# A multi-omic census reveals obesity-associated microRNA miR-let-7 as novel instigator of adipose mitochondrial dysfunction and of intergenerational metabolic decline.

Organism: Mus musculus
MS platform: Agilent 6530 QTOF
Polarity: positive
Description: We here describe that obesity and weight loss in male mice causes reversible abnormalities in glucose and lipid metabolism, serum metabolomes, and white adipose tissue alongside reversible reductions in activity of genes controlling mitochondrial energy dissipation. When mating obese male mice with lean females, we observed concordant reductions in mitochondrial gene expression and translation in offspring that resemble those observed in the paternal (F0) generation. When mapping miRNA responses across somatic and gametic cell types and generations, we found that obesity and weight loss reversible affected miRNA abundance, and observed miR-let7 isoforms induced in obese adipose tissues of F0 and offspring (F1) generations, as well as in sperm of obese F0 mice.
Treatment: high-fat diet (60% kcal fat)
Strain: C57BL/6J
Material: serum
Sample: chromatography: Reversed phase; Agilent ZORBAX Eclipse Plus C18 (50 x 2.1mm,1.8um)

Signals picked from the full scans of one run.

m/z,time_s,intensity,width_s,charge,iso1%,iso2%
651.224,242,1.9e3,2,-,-,-
140.068,242,1.6e3,2,-,-,-
786.160,242,1.6e3,3,1,35,-
505.115,242,1.2e3,2,-,-,-
447.135,242,1.1e3,2,-,-,-
232.153,242,1.1e3,4,-,-,-
307.130,242,9.5e2,3,-,-,-
160.092,242,3.3e3,2,-,-,-
921.458,242,1.5e3,2,-,-,-
461.744,242,8.5e2,1,-,-,-
923.453,242,7.7e2,2,-,-,-
925.379,242,1.8e3,2,-,-,-
1013.444,242,1.4e3,2,2,63,-
929.393,242,1.0e3,3,2,90,-
77.040,242,7.5e2,2,-,-,-
573.311,242,6.9e2,3,-,-,-
917.893,243,4.1e3,2,2,80,-
449.964,243,3.2e3,2,2,35,-
923.367,243,9.8e2,2,-,-,-
675.831,243,9.5e2,2,2,82,-
1048.402,243,9.1e2,2,-,-,-
612.266,243,2.9e3,3,3,64,-
455.953,243,2.8e3,1,2,45,-
450.215,243,2.5e3,2,-,-,-
617.255,243,1.3e3,3,-,-,-
661.325,243,1.2e3,3,1,42,-
175.115,243,1.0e3,2,-,-,-
593.946,243,9.6e2,3,-,-,-
574.302,243,9.5e2,3,-,-,-
463.443,243,3.9e3,2,2,59,-
606.942,243,2.9e3,2,3,112,-
456.207,243,2.6e3,3,-,-,-
844.311,243,2.3e3,2,1,50,-
459.453,243,1.5e3,2,-,-,-
866.294,243,1.5e3,2,-,-,-
920.906,243,1.3e3,3,2,92,-
608.270,243,1.2e3,3,-,-,-
120.078,243,9.3e2,2,-,-,-
463.694,244,3.3e3,2,-,-,-
936.867,244,1.1e3,3,2,88,-
